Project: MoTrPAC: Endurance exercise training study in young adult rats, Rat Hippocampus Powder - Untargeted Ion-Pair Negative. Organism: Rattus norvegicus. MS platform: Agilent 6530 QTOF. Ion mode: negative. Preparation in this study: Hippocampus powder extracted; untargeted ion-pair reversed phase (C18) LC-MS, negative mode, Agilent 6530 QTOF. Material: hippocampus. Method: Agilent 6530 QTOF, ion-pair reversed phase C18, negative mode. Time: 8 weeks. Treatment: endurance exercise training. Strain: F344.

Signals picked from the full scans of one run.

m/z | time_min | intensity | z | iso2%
797.022 | 7.87 | 1.9e3 | - | -
1121.053 | 7.87 | 1.6e3 | - | -
1143.036 | 7.87 | 1.5e3 | 1 | -
634.965 | 7.87 | 1.3e3 | - | -
1099.071 | 7.87 | 1.2e3 | - | -
929.076 | 7.88 | 4.5e3 | 1 | -
1163.079 | 7.88 | 3.8e3 | 1 | -
449.058 | 7.88 | 3.8e3 | - | -
951.057 | 7.88 | 3.6e3 | 1 | -
503.000 | 7.88 | 3.1e3 | 1 | -
553.046 | 7.88 | 2.7e3 | 1 | -
706.991 | 7.88 | 2.5e3 | - | -
423.970 | 7.88 | 2.5e3 | - | -
429.989 | 7.88 | 2.4e3 | - | -
1053.004 | 7.88 | 2.3e3 | - | -
599.986 | 7.88 | 2.0e3 | - | -
946.009 | 7.88 | 1.9e3 | - | -
855.009 | 7.88 | 1.7e3 | - | -
471.038 | 7.88 | 1.6e3 | - | -
876.991 | 7.88 | 1.5e3 | - | -
524.984 | 7.88 | 1.5e3 | - | -
959.003 | 7.88 | 1.4e3 | - | -
438.973 | 7.88 | 1.3e3 | - | -
713.008 | 7.88 | 1.3e3 | - | -
253.967 | 7.88 | 1.1e3 | - | -
302.005 | 7.88 | 1.1e3 | - | -
883.007 | 7.88 | 1.1e3 | - | -
527.958 | 7.88 | 1.1e3 | - | -
691.028 | 7.90 | 4.5e3 | 1 | -
1185.059 | 7.90 | 4.4e3 | 1 | -
767.021 | 7.90 | 3.6e3 | - | -
405.032 | 7.90 | 3.4e3 | - | -
1009.046 | 7.90 | 3.3e3 | - | -
1031.027 | 7.90 | 3.3e3 | - | -
509.017 | 7.90 | 2.5e3 | - | -
789.005 | 7.90 | 2.1e3 | - | -
1113.040 | 7.90 | 1.9e3 | - | -
481.016 | 7.90 | 1.6e3 | - | -
899.063 | 7.90 | 1.6e3 | - | -
1091.052 | 7.90 | 1.5e3 | - | -
520.974 | 7.90 | 1.3e3 | - | -
1094.023 | 7.90 | 1.3e3 | - | -
1116.005 | 7.90 | 1.3e3 | - | -
630.110 | 7.90 | 1.2e3 | - | -
700.155 | 7.90 | 1.2e3 | - | -
939.987 | 7.90 | 1.2e3 | - | -
754.024 | 7.92 | 4.6e3 | 1 | -
427.014 | 7.92 | 3.4e3 | - | -
769.991 | 7.92 | 1.8e3 | 1 | -
745.029 | 7.92 | 1.8e3 | - | -
748.006 | 7.92 | 1.5e3 | - | -
1017.073 | 7.92 | 1.4e3 | 1 | -
768.973 | 7.93 | 1.5e3 | - | -
1032.034 | 7.97 | 1.9e3 | - | -
1054.012 | 7.97 | 1.5e3 | - | -
1056.043 | 7.98 | 4.0e3 | - | -
1034.060 | 7.98 | 3.6e3 | 1 | -
1071.051 | 7.98 | 1.7e3 | 1 | -
1019.049 | 7.98 | 1.6e3 | - | -
422.924 | 7.98 | 1.6e3 | - | -
1041.031 | 7.98 | 1.6e3 | - | -
816.998 | 8.00 | 4.6e3 | 1 | -
1065.041 | 8.00 | 3.5e3 | - | -
1049.070 | 8.00 | 3.1e3 | - | -
1087.020 | 8.00 | 1.8e3 | - | -
1193.027 | 8.00 | 1.2e3 | - | -
268.896 | 8.00 | 1.1e3 | - | -
851.978 | 8.00 | 1.1e3 | - | -
450.993 | 8.00 | 1.1e3 | - | -
717.018 | 8.02 | 4.5e3 | 1 | -
1043.060 | 8.02 | 4.1e3 | 1 | -
348.019 | 8.02 | 3.9e3 | 1 | -
754.008 | 8.02 | 3.5e3 | 1 | -
517.002 | 8.02 | 3.2e3 | - | -
622.037 | 8.02 | 2.9e3 | - | -
983.925 | 8.02 | 2.8e3 | - | -
384.006 | 8.02 | 2.7e3 | - | -
607.027 | 8.02 | 2.4e3 | 1 | -
1139.020 | 8.02 | 2.4e3 | - | -
1065.576 | 8.02 | 1.8e3 | - | -
829.999 | 8.02 | 1.5e3 | - | -
410.009 | 8.02 | 1.4e3 | - | -
734.035 | 8.02 | 1.4e3 | - | -
738.996 | 8.02 | 1.3e3 | - | -
801.991 | 8.02 | 1.2e3 | - | -
363.028 | 8.03 | 4.8e3 | - | -
348.061 | 8.03 | 3.0e3 | - | -
749.041 | 8.03 | 2.9e3 | - | -
532.011 | 8.03 | 2.6e3 | 1 | -
446.934 | 8.03 | 2.6e3 | - | -
1124.012 | 8.03 | 1.7e3 | - | -
1087.555 | 8.03 | 1.6e3 | - | -
903.053 | 8.03 | 1.4e3 | - | -
847.976 | 8.03 | 1.4e3 | - | -
913.544 | 8.03 | 1.3e3 | - | -
907.076 | 8.03 | 1.3e3 | - | -
782.062 | 8.03 | 1.3e3 | - | -
797.073 | 8.03 | 1.2e3 | - | -
577.017 | 8.03 | 1.2e3 | - | -
834.013 | 8.03 | 1.2e3 | - | -
466.036 | 8.08 | 2.2e3 | - | -
432.018 | 8.08 | 2.2e3 | - | -
867.045 | 8.08 | 2.0e3 | - | -
845.064 | 8.08 | 1.7e3 | - | -
826.050 | 8.08 | 1.7e3 | - | -
448.029 | 8.08 | 1.6e3 | - | -
1196.080 | 8.08 | 1.5e3 | - | -
469.014 | 8.08 | 1.4e3 | - | -
1040.036 | 8.08 | 1.4e3 | - | -
830.053 | 8.08 | 1.4e3 | - | -
1140.108 | 8.10 | 1.4e3 | - | -
911.029 | 8.10 | 1.3e3 | - | -
708.069 | 8.10 | 1.3e3 | - | -
848.037 | 8.12 | 1.5e3 | - | -
982.020 | 8.12 | 1.5e3 | - | -
336.016 | 8.13 | 1.2e3 | - | -
721.055 | 8.17 | 1.7e3 | - | -
699.075 | 8.18 | 1.9e3 | 1 | -
1106.094 | 8.18 | 1.1e3 | - | -
505.000 | 8.20 | 1.6e3 | - | -
422.996 | 8.23 | 1.3e3 | - | -
381.010 | 8.27 | 1.3e3 | - | -
161.914 | 8.30 | 1.4e3 | - | -
134.047 | 8.32 | 2.0e3 | - | -
356.104 | 8.33 | 1.4e3 | - | -
434.070 | 8.35 | 2.0e3 | - | -
130.944 | 8.35 | 1.6e3 | - | -
59.015 | 8.38 | 1.3e3 | - | -
116.929 | 8.43 | 1.5e3 | - | -
1169.122 | 8.48 | 4.9e3 | - | -
1056.183 | 8.48 | 4.6e3 | 1 | -
1101.121 | 8.48 | 3.0e3 | - | -
801.081 | 8.48 | 2.9e3 | - | -
1070.150 | 8.50 | 3.9e3 | - | -
368.038 | 8.50 | 3.9e3 | - | -
606.086 | 8.50 | 3.0e3 | 1 | -
670.094 | 8.50 | 2.3e3 | - | -
1082.142 | 8.50 | 2.0e3 | - | -
128.930 | 8.50 | 1.6e3 | - | -
507.018 | 8.50 | 1.5e3 | - | -
889.635 | 8.50 | 1.4e3 | - | -
718.108 | 8.50 | 1.4e3 | - | -
1059.157 | 8.51 | 4.3e3 | - | -
504.046 | 8.51 | 3.6e3 | - | -
62.227 | 8.51 | 2.4e3 | - | -
80.448 | 8.51 | 2.2e3 | - | -
885.625 | 8.51 | 2.1e3 | 2 | -
62.175 | 8.51 | 1.8e3 | - | -
628.089 | 8.51 | 1.7e3 | - | -
61.538 | 8.51 | 1.7e3 | - | -
63.402 | 8.51 | 1.6e3 | - | -
102.173 | 8.51 | 1.6e3 | - | -
60.827 | 8.51 | 1.6e3 | - | -
749.038 | 8.51 | 1.6e3 | - | -
126.580 | 8.51 | 1.5e3 | - | -
81.753 | 8.51 | 1.4e3 | - | -
76.130 | 8.51 | 1.3e3 | - | -
63.134 | 8.51 | 1.2e3 | - | -
149.649 | 8.51 | 1.2e3 | - | -
211.000 | 8.51 | 1.2e3 | - | -
62.017 | 8.51 | 1.1e3 | - | -
60.010 | 8.53 | 4.9e3 | - | -
59.881 | 8.53 | 4.5e3 | - | -
59.909 | 8.53 | 4.2e3 | - | -
79.268 | 8.53 | 3.9e3 | - | -
60.117 | 8.53 | 3.8e3 | - | -
60.038 | 8.53 | 3.8e3 | - | -
124.246 | 8.53 | 3.6e3 | - | -
61.063 | 8.53 | 3.5e3 | - | -
89.745 | 8.53 | 3.2e3 | - | -
61.116 | 8.53 | 3.1e3 | - | -
61.697 | 8.53 | 3.0e3 | - | -
61.618 | 8.53 | 3.0e3 | - | -
61.168 | 8.53 | 2.9e3 | - | -
79.210 | 8.53 | 2.8e3 | - | -
89.837 | 8.53 | 2.7e3 | - | -
89.651 | 8.53 | 2.6e3 | - | -
1059.659 | 8.53 | 2.5e3 | - | -
80.567 | 8.53 | 2.5e3 | - | -
80.507 | 8.53 | 2.5e3 | - | -
100.744 | 8.53 | 2.4e3 | - | -
100.811 | 8.53 | 2.2e3 | - | -
61.222 | 8.53 | 2.1e3 | - | -
124.457 | 8.53 | 2.1e3 | - | -
80.625 | 8.53 | 2.0e3 | - | -
91.700 | 8.53 | 1.9e3 | - | -
61.011 | 8.53 | 1.8e3 | - | -
60.747 | 8.53 | 1.7e3 | - | -
102.108 | 8.53 | 1.7e3 | - | -
319.037 | 8.53 | 1.6e3 | - | -
61.273 | 8.53 | 1.5e3 | - | -
106.383 | 8.53 | 1.5e3 | - | -
107.580 | 8.53 | 1.4e3 | - | -
60.906 | 8.53 | 1.4e3 | - | -
75.221 | 8.53 | 1.4e3 | - | -
90.861 | 8.53 | 1.3e3 | - | -
443.986 | 8.53 | 1.3e3 | - | -
75.264 | 8.53 | 1.1e3 | - | -
59.803 | 8.55 | 3.3e3 | - | -
59.854 | 8.55 | 2.9e3 | - | -
61.777 | 8.55 | 2.8e3 | - | -
78.961 | 8.55 | 2.2e3 | - | -
61.857 | 8.55 | 2.0e3 | - | -
62.281 | 8.55 | 2.0e3 | - | -
793.048 | 8.55 | 1.8e3 | - | -
707.135 | 8.55 | 1.6e3 | - | -
90.765 | 8.55 | 1.6e3 | - | -
100.937 | 8.55 | 1.5e3 | - | -
447.986 | 8.55 | 1.5e3 | - | -
666.103 | 8.55 | 1.4e3 | - | -
125.798 | 8.55 | 1.4e3 | - | -
75.179 | 8.55 | 1.4e3 | - | -
102.238 | 8.55 | 1.3e3 | - | -
103.612 | 8.55 | 1.3e3 | - | -
106.581 | 8.55 | 1.2e3 | - | -
106.487 | 8.55 | 1.2e3 | - | -
63.455 | 8.56 | 3.4e3 | - | -
731.078 | 8.56 | 2.9e3 | - | -
797.103 | 8.56 | 2.1e3 | - | -
63.375 | 8.56 | 2.0e3 | - | -
410.055 | 8.56 | 1.8e3 | - | -
897.116 | 8.56 | 1.7e3 | - | -
91.796 | 8.56 | 1.6e3 | - | -
1140.106 | 8.56 | 1.6e3 | - | -
103.743 | 8.56 | 1.4e3 | - | -
83.185 | 8.56 | 1.3e3 | - | -
83.127 | 8.56 | 1.2e3 | - | -
51.375 | 8.56 | 1.2e3 | - | -
103.677 | 8.56 | 1.1e3 | - | -
809.061 | 8.56 | 1.1e3 | - | -
1081.140 | 8.58 | 4.7e3 | 2 | -
899.624 | 8.58 | 4.6e3 | - | -
429.062 | 8.58 | 4.0e3 | - | -
888.632 | 8.58 | 3.9e3 | 2 | -
1096.103 | 8.58 | 3.8e3 | 1 | 56
1160.140 | 8.58 | 3.6e3 | 1 | -
896.617 | 8.58 | 3.3e3 | - | -
1070.650 | 8.58 | 3.0e3 | - | -
900.124 | 8.58 | 2.4e3 | - | -
63.294 | 8.58 | 2.2e3 | - | -
907.607 | 8.58 | 1.9e3 | - | -
558.065 | 8.58 | 1.7e3 | - | -
64.585 | 8.58 | 1.6e3 | - | -
64.748 | 8.58 | 1.6e3 | - | -
65.234 | 8.58 | 1.5e3 | - | -
65.151 | 8.58 | 1.3e3 | - | -
103.546 | 8.58 | 1.3e3 | - | -
52.928 | 8.58 | 1.3e3 | - | -
1092.630 | 8.58 | 1.3e3 | - | -
56.246 | 8.58 | 1.2e3 | - | -
53.002 | 8.58 | 1.2e3 | - | -
65.395 | 8.58 | 1.1e3 | - | -
575.143 | 8.58 | 1.1e3 | - | -
794.061 | 8.60 | 3.5e3 | 1 | -
526.028 | 8.60 | 3.3e3 | - | -
1182.121 | 8.60 | 3.0e3 | - | -
1084.649 | 8.60 | 2.7e3 | - | -
576.075 | 8.60 | 1.9e3 | - | -
942.111 | 8.60 | 1.7e3 | - | -
466.013 | 8.60 | 1.6e3 | - | -
1118.083 | 8.60 | 1.5e3 | - | -
1102.119 | 8.60 | 1.5e3 | - | -
52.855 | 8.60 | 1.3e3 | - | -
953.146 | 8.60 | 1.2e3 | - | -
54.577 | 8.60 | 1.2e3 | - | -
813.075 | 8.61 | 5.1e3 | 1 | -
1100.118 | 8.61 | 4.3e3 | - | -
450.041 | 8.61 | 4.0e3 | 1 | -
1163.106 | 8.61 | 3.0e3 | 1 | -
819.086 | 8.61 | 2.2e3 | - | -
608.030 | 8.61 | 2.0e3 | - | -
453.015 | 8.61 | 1.7e3 | - | -
586.049 | 8.61 | 1.6e3 | - | -
1120.085 | 8.61 | 1.3e3 | - | -
617.021 | 8.61 | 1.2e3 | - | -
513.037 | 8.63 | 4.1e3 | - | -
516.011 | 8.63 | 3.7e3 | 1 | -
1106.127 | 8.63 | 2.9e3 | 1 | -
835.058 | 8.63 | 2.8e3 | - | -
1185.092 | 8.63 | 2.4e3 | 1 | -
535.018 | 8.63 | 2.3e3 | - | -
461.997 | 8.63 | 2.1e3 | - | -
710.118 | 8.63 | 1.4e3 | - | -
532.044 | 8.65 | 4.3e3 | 1 | -
885.056 | 8.65 | 3.2e3 | - | -
915.110 | 8.65 | 2.8e3 | 1 | -
816.046 | 8.65 | 2.7e3 | 1 | -
568.046 | 8.65 | 2.2e3 | - | -
937.090 | 8.65 | 1.7e3 | - | -
614.046 | 8.65 | 1.5e3 | - | -
964.014 | 8.65 | 1.3e3 | - | -
879.040 | 8.65 | 1.3e3 | 1 | -
838.027 | 8.65 | 1.2e3 | - | -
920.034 | 8.65 | 1.2e3 | - | -
901.027 | 8.65 | 1.2e3 | - | -
1122.096 | 8.65 | 1.1e3 | - | -
1011.311 | 8.66 | 2.3e3 | 1 | -
822.062 | 8.66 | 1.2e3 | - | -
611.005 | 8.66 | 1.2e3 | - | -
970.032 | 8.70 | 1.6e3 | - | -
529.004 | 8.70 | 1.5e3 | - | -
600.990 | 8.73 | 1.5e3 | - | -
897.190 | 8.75 | 1.3e3 | 1 | -
306.077 | 8.76 | 3.5e3 | - | -
528.139 | 8.76 | 3.2e3 | 1 | -
853.219 | 8.76 | 2.8e3 | 1 | -
875.201 | 8.76 | 2.1e3 | 1 | -
463.012 | 8.76 | 1.7e3 | - | -
608.102 | 8.80 | 1.2e3 | - | -
505.000 | 8.81 | 1.3e3 | - | -
422.997 | 8.81 | 1.1e3 | - | -
130.944 | 8.88 | 1.3e3 | - | -
61.989 | 8.95 | 5.0e3 | - | -
59.015 | 8.96 | 1.2e3 | - | -
528.138 | 8.98 | 2.8e3 | - | -
328.046 | 8.98 | 2.7e3 | - | -
1024.151 | 8.98 | 2.1e3 | - | -
962.182 | 9.00 | 4.9e3 | 1 | -
1002.171 | 9.00 | 4.0e3 | - | -
1118.306 | 9.00 | 2.4e3 | 1 | 42
984.162 | 9.00 | 2.1e3 | - | -
677.091 | 9.00 | 1.9e3 | - | -
961.199 | 9.00 | 1.6e3 | - | -
996.177 | 9.00 | 1.3e3 | - | -
1004.171 | 9.00 | 1.3e3 | - | -
1018.149 | 9.00 | 1.3e3 | - | -
756.052 | 9.00 | 1.2e3 | - | -
1162.268 | 9.00 | 1.1e3 | - | -
844.359 | 9.01 | 3.1e3 | 1 | 24
740.086 | 9.01 | 2.1e3 | - | -
1090.753 | 9.01 | 1.8e3 | 2 | -
928.210 | 9.01 | 1.4e3 | 2 | -
734.069 | 9.01 | 1.4e3 | - | -
1140.283 | 9.01 | 1.2e3 | - | -
950.195 | 9.01 | 1.1e3 | - | -
731.103 | 9.03 | 1.5e3 | 1 | -
652.171 | 9.06 | 3.2e3 | 1 | -
948.172 | 9.06 | 1.6e3 | - | -
974.206 | 9.06 | 1.5e3 | - | -
939.202 | 9.06 | 1.2e3 | 2 | -
275.089 | 9.08 | 4.2e3 | - | -
261.073 | 9.08 | 3.3e3 | - | -
667.064 | 9.08 | 3.2e3 | 1 | 51
909.222 | 9.08 | 1.4e3 | - | -
247.058 | 9.10 | 2.9e3 | - | -
671.077 | 9.10 | 2.4e3 | 1 | -
773.196 | 9.10 | 1.9e3 | - | -
1166.274 | 9.10 | 1.9e3 | 1 | -
651.096 | 9.10 | 1.8e3 | - | -
1007.239 | 9.10 | 1.6e3 | - | -
931.204 | 9.10 | 1.6e3 | 1 | -
881.192 | 9.10 | 1.6e3 | 1 | -
661.128 | 9.10 | 1.5e3 | - | -
753.085 | 9.10 | 1.5e3 | - | -
762.067 | 9.10 | 1.4e3 | - | -
1003.174 | 9.10 | 1.2e3 | - | -
733.052 | 9.11 | 1.5e3 | - | -
903.172 | 9.11 | 1.4e3 | - | -
895.203 | 9.11 | 1.3e3 | 1 | -
395.086 | 9.11 | 1.2e3 | - | -
1141.217 | 9.15 | 3.2e3 | 1 | 37
1038.022 | 9.16 | 4.6e3 | 1 | -
507.085 | 9.16 | 4.5e3 | 1 | 19
971.209 | 9.16 | 2.9e3 | 1 | -
993.193 | 9.16 | 1.8e3 | - | -
1163.197 | 9.16 | 1.2e3 | - | -
854.146 | 9.16 | 1.2e3 | - | -
279.010 | 9.18 | 1.9e3 | - | -
529.067 | 9.18 | 1.6e3 | - | -
391.019 | 9.18 | 1.3e3 | - | -
1148.218 | 9.18 | 1.2e3 | - | -
397.037 | 9.20 | 2.8e3 | - | -
486.064 | 9.20 | 1.1e3 | - | -
117.020 | 9.21 | 3.9e3 | - | -
304.061 | 9.21 | 2.6e3 | - | -
1040.039 | 9.21 | 1.4e3 | - | -
822.179 | 9.23 | 4.8e3 | 1 | -
557.092 | 9.23 | 2.8e3 | - | -
866.143 | 9.23 | 2.1e3 | - | -
564.064 | 9.23 | 2.0e3 | - | -
558.055 | 9.23 | 1.5e3 | - | -
1033.216 | 9.23 | 1.4e3 | - | -
676.062 | 9.23 | 1.3e3 | - | -
718.126 | 9.23 | 1.3e3 | - | -
350.037 | 9.23 | 1.1e3 | - | -
983.994 | 9.25 | 4.6e3 | - | -
844.162 | 9.25 | 3.7e3 | 1 | -
1055.198 | 9.25 | 2.7e3 | 1 | 89
768.128 | 9.25 | 2.4e3 | - | -
654.083 | 9.25 | 2.0e3 | - | -
632.099 | 9.25 | 1.7e3 | - | -
1077.177 | 9.25 | 1.3e3 | - | -
421.065 | 9.25 | 1.3e3 | - | -
236.023 | 9.26 | 2.6e3 | - | -
1079.176 | 9.26 | 1.9e3 | - | -
1035.208 | 9.26 | 1.6e3 | 1 | -
1101.157 | 9.26 | 1.3e3 | 1 | -
130.945 | 9.26 | 1.2e3 | - | -
824.176 | 9.28 | 3.3e3 | 1 | -
868.138 | 9.28 | 2.6e3 | 1 | -
